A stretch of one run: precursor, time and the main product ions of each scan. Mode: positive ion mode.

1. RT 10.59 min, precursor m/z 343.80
strong (>30%): 75.0256 286.2207 287.2215
medium (5-30%): 76.0258 117.0732 242.2303
weak (<5%): 77.0228 230.2103 288.2120 328.2563

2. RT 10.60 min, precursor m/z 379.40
strong (>30%): 75.0256 117.0686 117.0716 118.0305 118.0336 256.2016 256.2107 286.2183 286.2303 368.2608

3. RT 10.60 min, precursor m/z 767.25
strong (>30%): 328.2666 336.0531 338.0445 340.0443 346.2761 391.0559 393.0529 444.0544 446.0511 499.0576

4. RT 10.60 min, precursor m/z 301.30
strong (>30%): 75.0256 286.2182
medium (5-30%): 88.0565 242.2280 287.2237 288.2191
weak (<5%): 76.0258 117.0746 243.2411 258.1808

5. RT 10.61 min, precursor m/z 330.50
strong (>30%): 75.0256
medium (5-30%): 76.0270 117.0731 242.2302 286.2182 287.2213 328.2664
weak (<5%): 77.0228 242.2346

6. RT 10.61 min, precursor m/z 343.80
strong (>30%): 75.0256 286.2206
medium (5-30%): 117.0746 230.2081 242.2280 287.2237 288.2095 328.2690
weak (<5%): 76.0283 77.0240

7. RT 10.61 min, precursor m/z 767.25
strong (>30%): 117.0746 285.0477 328.2664 336.0555 338.0443 340.0468 346.2759 391.0530 393.0499 446.0480

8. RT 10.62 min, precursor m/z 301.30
strong (>30%): 75.0244 286.2208 287.2168
medium (5-30%): 76.0271 149.0212 242.2260 243.2391 258.1924 288.2216
weak (<5%): 74.0417

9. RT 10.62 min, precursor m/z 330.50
strong (>30%): 75.0256 286.2184
medium (5-30%): 76.0259 117.0717 242.2260 242.2304 287.2216 328.2667
weak (<5%): 77.0216 77.0241

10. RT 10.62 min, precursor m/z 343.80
strong (>30%): 75.0256 286.2184
medium (5-30%): 117.0732 242.2238 242.2282 287.2239 288.2241
weak (<5%): 76.0259 76.0283 230.2125

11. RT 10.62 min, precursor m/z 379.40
strong (>30%): 75.0268 75.0293 117.0717 117.0747 256.2062 256.2130 286.2089 286.2160 286.2256 368.2555

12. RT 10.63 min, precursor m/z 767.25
strong (>30%): 328.2641 336.0532 338.0524 340.0522 391.0477 446.0513
medium (5-30%): 285.0456 329.2692 346.2788 448.0465

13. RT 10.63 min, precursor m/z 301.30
strong (>30%): 75.0245 75.0269 286.2212
medium (5-30%): 242.2241 242.2307 287.2123 287.2219 287.2291 288.2148 288.2220

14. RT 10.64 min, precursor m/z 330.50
strong (>30%): 75.0245
medium (5-30%): 76.0260 117.0718 286.2188 287.2195 287.2243
weak (<5%): 242.2285 242.2329 328.2671 328.2722

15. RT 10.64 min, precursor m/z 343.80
strong (>30%): 75.0257 286.2188 287.2195 287.2267
medium (5-30%): 76.0260 117.0718 117.0749 242.2241 242.2307 287.2339

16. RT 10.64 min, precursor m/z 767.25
strong (>30%): 328.2645 336.0536 338.0528 340.0475 446.0518
medium (5-30%): 329.2747 346.2766 391.0482 393.0535 444.0552

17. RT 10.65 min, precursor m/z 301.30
strong (>30%): 75.0244 286.2234 287.2266
medium (5-30%): 76.0296 88.0593 242.2152 242.2306 286.2473 287.2170 288.2171

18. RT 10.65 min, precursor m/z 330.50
strong (>30%): 75.0244
medium (5-30%): 76.0259 117.0718 286.2187 287.2194 287.2242 328.2669
weak (<5%): 77.0217 242.2284 326.3785

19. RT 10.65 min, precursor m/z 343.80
strong (>30%): 75.0244 286.2187
medium (5-30%): 76.0247 117.0718 242.2262 242.2306 242.2350 287.2242 288.2171
weak (<5%): 328.2669

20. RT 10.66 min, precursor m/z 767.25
strong (>30%): 328.2644 336.0483 338.0475 340.0525 346.2738 391.0564 393.0449 444.0609 446.0546
medium (5-30%): 329.2669

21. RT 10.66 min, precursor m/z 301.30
strong (>30%): 75.0258 286.2214 287.2245
medium (5-30%): 76.0260 242.2265 288.2198
weak (<5%): 71.0826 88.0555 117.0704 243.2352

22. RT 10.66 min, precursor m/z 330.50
strong (>30%): 75.0245
medium (5-30%): 76.0260 117.0719 242.2309 286.2190 287.2245 328.2648 328.2699
weak (<5%): 77.0242 326.3815

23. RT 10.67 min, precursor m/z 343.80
strong (>30%): 75.0245 286.2190
medium (5-30%): 76.0248 117.0704 117.0734 230.2152 242.2287 287.2174 287.2245 288.2175

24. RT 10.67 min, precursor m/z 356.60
strong (>30%): 75.0258 117.0719 118.0293 182.1920 256.2113 284.2038
medium (5-30%): 117.0750 118.0262 118.0323 256.2203

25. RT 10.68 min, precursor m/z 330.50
strong (>30%): 75.0246
medium (5-30%): 76.0261 117.0720 286.2191 287.2223 328.2675
weak (<5%): 77.0218 118.0753 242.2266 242.2332

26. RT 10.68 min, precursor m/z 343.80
strong (>30%): 75.0258 286.2191 287.2198
medium (5-30%): 76.0261 117.0735 242.2310
weak (<5%): 77.0230 230.2131 288.2224 328.2649

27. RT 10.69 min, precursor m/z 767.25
strong (>30%): 328.2675 336.0540 338.0480 340.0530 342.0458 346.2797 391.0542 393.0539 444.0557 446.0583

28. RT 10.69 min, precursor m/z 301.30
strong (>30%): 75.0246 286.2239
medium (5-30%): 242.2222 242.2310 243.2353 258.1817 287.2223 287.2414 288.2152
weak (<5%): 76.0236

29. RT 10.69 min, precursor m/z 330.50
strong (>30%): 75.0246
medium (5-30%): 76.0261 117.0720 286.2191 287.2199 328.2649
weak (<5%): 77.0230 242.2288

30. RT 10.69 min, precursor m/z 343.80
strong (>30%): 75.0246 286.2191
medium (5-30%): 117.0720 242.2266 287.2223
weak (<5%): 76.0248 77.0206 230.2131 288.2176 328.2675

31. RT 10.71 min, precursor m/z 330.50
strong (>30%): 75.0256
medium (5-30%): 76.0258 117.0716 286.2184 287.2215 328.2666
weak (<5%): 77.0228 242.2259 242.2303

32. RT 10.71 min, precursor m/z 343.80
strong (>30%): 75.0256 286.2207
medium (5-30%): 117.0732 242.2303 242.2347 287.2215
weak (<5%): 76.0271 230.2082 230.2125 288.2192

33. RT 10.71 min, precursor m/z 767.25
strong (>30%): 328.2666 336.0583 338.0471 340.0469 346.2735 391.0532 444.0515 446.0512
medium (5-30%): 285.0431 342.0449

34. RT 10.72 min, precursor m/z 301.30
strong (>30%): 75.0244 286.2185
medium (5-30%): 76.0247 242.2305 287.2193 288.2266
weak (<5%): 117.0717 243.2216 243.2304 258.1857

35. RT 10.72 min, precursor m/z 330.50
strong (>30%): 75.0244
medium (5-30%): 76.0271 117.0732 242.2305 286.2209 287.2193 287.2241 328.2668
weak (<5%): 242.2261 242.2349

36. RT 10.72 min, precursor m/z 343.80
strong (>30%): 75.0256 286.2185
medium (5-30%): 76.0247 76.0271 117.0702 117.0732 242.2283 242.2393 287.2169 287.2241

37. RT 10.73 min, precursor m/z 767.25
strong (>30%): 285.0433 328.2668 336.0559 338.0499 340.0498 391.0590 446.0574
medium (5-30%): 342.0451 346.2763 444.0548

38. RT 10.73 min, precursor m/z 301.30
strong (>30%): 75.0244 286.2186
medium (5-30%): 242.2218 242.2305 242.2349 242.2437 286.2377 287.2098 287.2169 287.2265

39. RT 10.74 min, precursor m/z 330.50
strong (>30%): 75.0257
medium (5-30%): 76.0259 117.0717 286.2210 287.2241 328.2643
weak (<5%): 77.0229 242.2305

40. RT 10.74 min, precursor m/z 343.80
strong (>30%): 75.0257 286.2210
medium (5-30%): 117.0733 242.2305 287.2193 287.2241
weak (<5%): 76.0271 230.2148 288.2218 328.2720

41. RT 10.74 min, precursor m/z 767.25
strong (>30%): 328.2669 336.0560 338.0500 340.0498 346.2790 444.0549
medium (5-30%): 285.0481 391.0479 393.0504 446.0545

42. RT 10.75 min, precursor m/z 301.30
strong (>30%): 75.0256 286.2231
medium (5-30%): 76.0246 77.0241 242.2259 287.2214 288.2144 288.2287
weak (<5%): 88.0552 258.1855

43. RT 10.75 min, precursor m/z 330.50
strong (>30%): 75.0256
medium (5-30%): 76.0258 117.0716 286.2207 287.2214 328.2640
weak (<5%): 77.0228 242.2303

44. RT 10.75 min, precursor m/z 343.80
strong (>30%): 75.0256 286.2183
medium (5-30%): 76.0271 117.0732 230.2146 242.2303 286.2398 287.2214 288.2168 328.2640

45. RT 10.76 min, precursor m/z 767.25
strong (>30%): 328.2691 329.2691 336.0531 338.0470 340.0443 446.0571
medium (5-30%): 283.0557 346.2787 391.0504 444.0634

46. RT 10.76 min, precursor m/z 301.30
strong (>30%): 75.0256 286.2183
medium (5-30%): 117.0716 242.2193 242.2259 242.2303 287.2191 288.2096 288.2168 288.2216

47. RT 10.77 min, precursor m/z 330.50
strong (>30%): 75.0256
medium (5-30%): 76.0258 76.0283 117.0732 242.2281 242.2325 286.2183 287.2262 328.2640
weak (<5%): 77.0228

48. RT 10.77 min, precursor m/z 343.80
strong (>30%): 75.0256 286.2207 287.2167
medium (5-30%): 76.0283 117.0732 230.2103 242.2281
weak (<5%): 286.2923 287.2502 288.2191

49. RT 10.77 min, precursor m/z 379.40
strong (>30%): 75.0256 117.0747 256.2039 286.2183 328.2614 328.2717 368.2527 368.2743
medium (5-30%): 118.0305 274.2172

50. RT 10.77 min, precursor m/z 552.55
strong (>30%): 117.0732 286.2183 287.2238 328.2666 346.2708
medium (5-30%): 75.0268 288.2144 329.2691 347.2663 368.2608

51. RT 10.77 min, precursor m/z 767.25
strong (>30%): 328.2640 336.0557 338.0548 340.0469 346.2734 391.0504 446.0541
medium (5-30%): 329.2691 342.0475 393.0417

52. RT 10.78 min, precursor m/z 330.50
strong (>30%): 75.0256
medium (5-30%): 76.0258 117.0716 242.2325 286.2207 287.2214 287.2286 328.2665
weak (<5%): 77.0216 77.0240

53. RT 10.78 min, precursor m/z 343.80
strong (>30%): 75.0256 286.2183
medium (5-30%): 117.0731 242.2281 287.2190
weak (<5%): 76.0271 230.2146 288.2119 288.2191 328.2665

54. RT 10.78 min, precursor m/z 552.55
strong (>30%): 117.0716 286.2207 286.2278 286.2326 328.2639 328.2716 346.2734 346.2865
medium (5-30%): 328.2589 346.2812

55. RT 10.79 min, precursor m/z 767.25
strong (>30%): 328.2665 338.0496 340.0468
medium (5-30%): 329.2742 336.0479 346.2812 391.0503 393.0500 444.0544 446.0570

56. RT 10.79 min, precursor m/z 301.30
strong (>30%): 75.0257 286.2188
medium (5-30%): 74.0418 88.0567 242.2329 258.1882 287.2219 288.2172
weak (<5%): 77.0229 118.0292

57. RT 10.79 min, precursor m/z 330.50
strong (>30%): 75.0257
medium (5-30%): 76.0260 117.0718 286.2188 287.2219 328.2671
weak (<5%): 77.0229 242.2285

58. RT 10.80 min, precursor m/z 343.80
strong (>30%): 75.0245 286.2188
medium (5-30%): 117.0703 230.2107 242.2307 287.2267
weak (<5%): 76.0260 77.0229 288.2148 328.2645

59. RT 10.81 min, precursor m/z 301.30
strong (>30%): 75.0257 286.2213
medium (5-30%): 76.0297 117.0734 242.2308 258.1883 287.2220 288.2149
weak (<5%): 243.2307 288.2317

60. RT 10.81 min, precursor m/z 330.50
strong (>30%): 75.0245
medium (5-30%): 76.0260 117.0719 286.2189 287.2196 287.2244 328.2672
weak (<5%): 77.0217 242.2286 242.2330

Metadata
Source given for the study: Water
Sample: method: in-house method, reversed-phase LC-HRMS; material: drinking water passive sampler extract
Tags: Network
